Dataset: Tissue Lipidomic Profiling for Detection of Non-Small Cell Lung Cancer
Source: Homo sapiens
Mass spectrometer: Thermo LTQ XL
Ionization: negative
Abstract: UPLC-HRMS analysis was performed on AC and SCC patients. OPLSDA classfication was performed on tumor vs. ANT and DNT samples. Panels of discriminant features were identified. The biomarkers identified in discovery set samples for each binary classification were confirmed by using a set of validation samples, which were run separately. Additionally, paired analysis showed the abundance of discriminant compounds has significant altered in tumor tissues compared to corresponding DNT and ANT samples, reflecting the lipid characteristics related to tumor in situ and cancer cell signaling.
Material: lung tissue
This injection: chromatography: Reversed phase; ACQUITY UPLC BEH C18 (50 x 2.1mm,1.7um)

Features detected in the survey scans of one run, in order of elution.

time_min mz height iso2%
8.41 163.0023 4.8e4 -
8.41 146.0443 4.6e4 -
8.43 754.5378 8.7e4 -
8.43 281.2479 5.3e4 -
8.43 201.1120 4.0e4 -
8.43 181.0704 3.5e4 -
8.45 135.0184 5.0e4 -
8.45 191.1063 4.4e4 -
8.45 1028.1574 4.2e4 -
8.45 250.1443 3.8e4 -
8.45 152.0085 3.7e4 -
8.47 224.0202 1.3e5 -
8.47 811.5678 5.3e4 -
8.47 170.0094 5.1e4 -
8.47 101.0227 3.7e4 -
8.49 201.9882 6.5e4 -
8.51 149.9752 4.2e4 -
8.51 191.8867 4.2e4 -
8.53 187.9405 2.4e5 -
8.53 136.9977 1.9e5 -
8.53 192.0219 6.6e4 -
8.53 179.0446 3.1e4 -
8.54 778.6173 2.3e5 -
8.54 958.5154 1.7e5 -
8.54 201.0042 1.4e5 -
8.54 161.9931 7.8e4 -
8.54 191.6358 7.7e4 -
8.54 177.0040 7.0e4 -
8.54 664.5113 6.9e4 -
8.54 131.0334 6.7e4 -
8.56 794.5563 2.8e5 -
8.56 789.6217 1.3e5 -
8.56 765.5745 8.3e4 -
8.56 769.5035 7.8e4 -
8.56 459.3260 5.9e4 -
8.58 575.4996 9.5e4 -
8.58 766.4781 9.4e4 -
8.58 582.5322 6.8e4 -
8.60 197.3881 9.1e4 -
8.62 597.5279 3.2e5 -
8.62 788.4470 1.6e5 -
8.62 759.5176 1.6e5 -
8.62 586.4961 8.6e4 -
8.62 208.0252 7.4e4 -
8.62 294.1784 5.6e4 -
8.62 157.0855 4.5e4 -
8.64 538.5188 1.2e5 -
8.64 824.6230 6.4e4 -
8.66 197.1373 1.8e5 -
8.66 169.9981 9.0e4 -
8.66 879.5943 3.8e4 -
8.68 574.4961 2.6e5 -
8.68 187.9405 2.6e5 -
8.68 601.5154 2.0e5 -
8.68 222.0146 9.5e4 -
8.68 865.6143 9.2e4 -
8.68 628.5516 6.7e4 -
8.70 181.0142 5.4e5 -
8.70 788.6066 1.8e5 -
8.70 144.0188 9.5e4 -
8.72 148.9977 4.1e5 -
8.72 789.6101 3.1e5 -
8.72 701.5093 1.4e5 -
8.72 232.9306 5.2e4 -
8.72 765.5286 5.2e4 -
8.72 797.5859 4.4e4 -
8.72 117.0178 3.5e4 -
8.74 891.5860 1.7e5 -
8.74 712.5263 1.6e5 -
8.74 800.5538 1.3e5 -
8.74 613.5149 6.9e4 -
8.74 281.2478 4.9e4 -
8.74 134.8634 4.2e4 -
8.76 112.9839 5.6e5 -
8.76 173.9931 8.4e4 -
8.76 228.1596 3.6e4 -
8.77 106.0030 1.2e5 -
8.77 212.0202 1.2e5 -
8.77 666.0578 7.7e4 -
8.77 829.6409 6.9e4 -
8.77 144.0650 6.6e4 -
8.77 854.6494 5.4e4 -
8.77 204.9558 5.0e4 -
8.77 158.9740 4.8e4 -
8.77 186.1121 3.9e4 -
8.79 119.0064 1.0e5 -
8.79 784.9559 8.2e4 -
8.79 158.0345 5.0e4 -
8.79 884.5346 4.9e4 -
8.79 155.0698 4.5e4 -
8.79 184.0139 4.4e4 -
8.83 187.9405 4.1e5 -
8.83 868.6040 1.2e5 -
8.83 101.0227 4.8e4 -
8.83 159.0015 4.7e4 -
8.83 157.0855 3.8e4 -
8.85 116.0238 1.4e5 -
8.85 877.4888 6.9e4 -
8.85 188.0201 6.8e4 -
8.87 283.2634 7.1e4 -
8.87 248.9724 3.6e4 -
8.89 841.6447 2.7e5 21
8.89 227.0199 9.4e4 -
8.89 225.0605 8.0e4 -
8.89 713.5316 7.8e4 -
8.89 702.5124 5.9e4 -
8.89 185.6357 3.6e4 -
8.89 622.5408 3.5e4 -
8.91 801.5636 3.6e5 -
8.91 841.5771 3.3e5 -
8.91 704.5596 7.6e4 -
8.91 828.6313 6.3e4 -
8.93 909.6406 7.0e4 -
8.93 950.5955 4.7e4 -
8.93 145.0855 4.4e4 -
8.93 127.0133 3.6e4 -
8.95 849.5479 5.5e4 -
8.95 772.5927 5.1e4 -
8.95 170.0094 3.8e4 -
8.97 121.0279 2.9e5 -
8.97 842.5825 1.4e5 -
8.97 788.6067 1.1e5 -
8.97 609.5281 4.8e4 -
8.97 884.5347 4.6e4 -
8.97 207.0036 4.3e4 -
8.99 873.6695 1.6e5 -
8.99 912.5970 8.9e4 -
8.99 730.5740 7.2e4 -
8.99 785.4582 6.0e4 -
8.99 159.1011 2.9e4 -
9.01 121.0027 4.5e5 -
9.01 176.0088 9.9e4 -
9.01 213.0041 7.3e4 -
9.01 869.6086 6.4e4 -
9.01 243.0149 4.8e4 -
9.01 739.5113 4.6e4 -
9.01 204.9878 4.4e4 -
9.01 186.0295 3.9e4 -
9.01 187.1327 3.3e4 -
9.02 866.6271 2.1e5 -
9.02 215.0197 6.4e4 -
9.02 801.6093 6.1e4 -
9.02 157.0140 5.1e4 -
9.02 532.9234 3.3e4 -
9.04 297.2427 6.5e4 -
9.04 109.0027 3.7e4 -
9.04 856.6563 3.6e4 -
9.04 140.0238 3.4e4 -
9.04 177.0178 3.0e4 -
9.06 789.4852 6.6e4 -
9.06 850.5552 6.4e4 -
9.06 788.4262 4.9e4 -
9.08 136.9977 1.8e5 -
9.08 908.6373 1.4e5 -
9.08 121.9980 9.8e4 -
9.08 311.2222 3.7e4 -
9.08 155.0347 3.5e4 -
9.10 814.5943 1.8e5 -
9.10 568.5299 6.1e4 -
9.10 175.0248 4.2e4 -
9.10 145.0140 3.6e4 -
9.10 536.5024 3.4e4 -
9.12 192.0218 6.8e4 -
9.12 673.4789 4.8e4 -
9.12 904.5140 4.6e4 -
9.12 138.0081 4.0e4 -
9.12 194.0194 3.8e4 -
9.12 755.5674 3.6e4 -
9.12 715.5103 3.6e4 -
9.12 909.5492 3.3e4 -
9.14 867.6301 1.2e5 -
9.14 234.0147 5.2e4 -
9.14 149.0453 4.0e4 -
9.14 784.5122 3.8e4 -
9.14 206.0195 3.1e4 -
9.16 788.4816 9.6e4 -
9.16 122.0061 3.9e4 -
9.16 221.1535 3.6e4 -
9.16 165.0179 3.4e4 -
9.16 209.0655 3.0e4 -
9.18 179.0084 1.1e5 -
9.18 111.0071 5.9e4 -
9.18 846.6130 4.5e4 -
9.18 126.0180 4.3e4 -
9.20 892.6419 1.4e5 -
9.20 841.6438 8.3e4 -
9.20 221.0303 4.6e4 -
9.20 899.5644 4.5e4 -
9.20 960.0224 3.9e4 -
9.20 761.5807 3.3e4 -
9.20 774.9412 2.9e4 -
9.20 213.1120 2.8e4 -
9.22 231.9990 5.7e4 -
9.22 149.9753 4.8e4 -
9.22 664.5120 4.0e4 -
9.22 226.0355 2.9e4 -
9.22 864.6098 2.9e4 -
9.24 157.0855 4.6e4 -
9.24 735.5186 2.7e4 -
9.24 140.0337 2.6e4 -
